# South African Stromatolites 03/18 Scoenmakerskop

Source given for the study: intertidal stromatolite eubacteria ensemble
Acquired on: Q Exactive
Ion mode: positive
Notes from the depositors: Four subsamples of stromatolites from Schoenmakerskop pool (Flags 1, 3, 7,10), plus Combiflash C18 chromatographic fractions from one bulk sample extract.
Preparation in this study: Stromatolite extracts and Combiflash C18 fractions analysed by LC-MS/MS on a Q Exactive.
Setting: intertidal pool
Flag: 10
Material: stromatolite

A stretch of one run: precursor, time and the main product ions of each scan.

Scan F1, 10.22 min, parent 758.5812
mz,intensity
86.0966,99
125.0000,51
184.0735,999
236.1494,79
474.3792,32
671.5225,161
684.5546,38
758.5917,262

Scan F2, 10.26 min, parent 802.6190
mz,intensity
140.0683,695
184.0735,150
377.3049,55
417.2981,260
681.5433,999
685.5380,67
699.5535,42
715.5497,210
740.6164,116
802.6185,528

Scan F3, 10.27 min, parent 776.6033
mz,intensity
140.0683,657
184.0736,284
236.1497,61
391.2822,101
417.2975,137
655.5276,999
659.5254,70
689.5345,213
714.5978,131
776.6039,594

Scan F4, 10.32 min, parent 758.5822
mz,intensity
86.0966,95
125.0000,52
144.1019,24
184.0735,999
236.1494,123
456.3708,23
474.3799,46
671.5223,127
684.5582,29
758.5919,333

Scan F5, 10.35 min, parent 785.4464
mz,intensity
184.0735,363
185.0771,51
311.1363,41
383.1576,102
453.2716,38
496.2431,80
525.2930,49
643.3126,86
698.5347,36
785.4466,999

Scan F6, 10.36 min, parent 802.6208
mz,intensity
140.0683,708
184.0734,364
377.3047,70
417.2974,247
681.5431,999
685.5367,73
699.5494,43
715.5500,221
740.6141,116
802.6193,563

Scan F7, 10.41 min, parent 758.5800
mz,intensity
86.0966,100
124.9999,47
144.1020,30
184.0735,999
236.1494,176
456.3681,38
474.3791,82
502.3535,21
520.3628,33
671.5222,31

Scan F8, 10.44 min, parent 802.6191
mz,intensity
140.0683,739
184.0735,71
377.3051,64
399.2876,32
417.2976,279
681.5430,999
685.5381,67
715.5494,216
740.6167,117
802.6180,553

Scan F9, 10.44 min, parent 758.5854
mz,intensity
86.0966,124
113.0596,33
124.9999,55
184.0734,999
236.1495,148
456.3692,30
474.3792,63
671.5222,477
684.5534,113
758.5917,586

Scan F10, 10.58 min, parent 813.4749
mz,intensity
184.0737,129
311.1366,52
314.2787,69
383.1564,91
535.2722,164
552.5109,58
553.3247,50
643.3102,86
666.4091,66
813.4762,999

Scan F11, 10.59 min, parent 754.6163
mz,intensity
118.0864,157
184.0734,41
216.1232,29
236.1495,28
252.1443,493
472.3636,98
490.3743,138
498.3787,112
516.3890,198
754.6094,999

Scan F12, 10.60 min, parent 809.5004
mz,intensity
81.0699,19
109.1010,21
127.0388,22
184.0734,152
321.1675,398
377.1931,25
511.3238,57
539.2427,48
647.4457,29
809.5004,999
